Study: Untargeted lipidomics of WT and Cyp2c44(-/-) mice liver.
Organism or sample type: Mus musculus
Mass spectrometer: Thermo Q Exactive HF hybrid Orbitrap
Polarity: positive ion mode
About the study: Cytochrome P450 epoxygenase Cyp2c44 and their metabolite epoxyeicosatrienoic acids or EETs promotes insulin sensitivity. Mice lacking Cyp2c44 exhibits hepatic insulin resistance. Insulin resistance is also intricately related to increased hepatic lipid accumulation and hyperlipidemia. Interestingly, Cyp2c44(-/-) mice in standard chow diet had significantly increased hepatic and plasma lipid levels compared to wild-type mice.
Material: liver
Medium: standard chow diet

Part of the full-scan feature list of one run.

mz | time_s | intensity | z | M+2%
845.7115 | 549 | 9.0e5 | - | -
595.5296 | 549 | 6.5e6 | 1 | -
621.5437 | 549 | 4.7e6 | 1 | -
1153.0102 | 549 | 3.8e6 | 1 | 39
602.5158 | 549 | 2.4e6 | - | -
1213.0694 | 549 | 2.1e6 | 1 | -
1239.0801 | 549 | 2.0e6 | 1 | -
819.6953 | 550 | 9.0e6 | 1 | 13
203.4232 | 550 | 8.7e6 | 2 | -
203.6678 | 550 | 5.3e6 | - | -
203.6739 | 550 | 4.6e6 | - | -
839.6999 | 550 | 2.6e6 | - | -
876.6850 | 550 | 2.4e6 | - | -
742.5978 | 550 | 2.0e6 | - | -
622.5764 | 550 | 9.4e5 | - | -
337.2731 | 551 | 2.1e6 | - | -
758.6069 | 551 | 2.0e6 | 1 | -
596.5614 | 551 | 9.7e5 | - | -
774.6032 | 552 | 6.5e6 | 1 | -
787.2399 | 552 | 2.3e6 | - | -
789.0815 | 552 | 1.9e6 | - | -
1561.2562 | 552 | 1.7e6 | 1 | -
554.5504 | 553 | 9.4e6 | 1 | -
628.6032 | 554 | 5.1e6 | 1 | -
810.6838 | 554 | 4.0e6 | 1 | 17
566.5502 | 554 | 2.5e6 | 1 | -
918.6933 | 554 | 1.7e6 | 1 | -
830.6610 | 554 | 1.6e6 | 1 | -
748.5873 | 554 | 1.5e6 | - | -
878.6971 | 554 | 1.1e6 | 1 | -
1407.2592 | 554 | 1.1e6 | - | -
809.6535 | 554 | 1.0e6 | - | -
576.5710 | 555 | 7.8e6 | 1 | -
760.5860 | 555 | 6.5e6 | - | -
714.6044 | 555 | 5.9e6 | 1 | 21
672.5933 | 555 | 5.1e6 | 1 | -
810.6009 | 555 | 4.1e6 | - | -
852.6845 | 555 | 4.0e6 | 1 | -
676.5873 | 555 | 2.9e6 | - | -
856.6778 | 555 | 2.0e6 | - | -
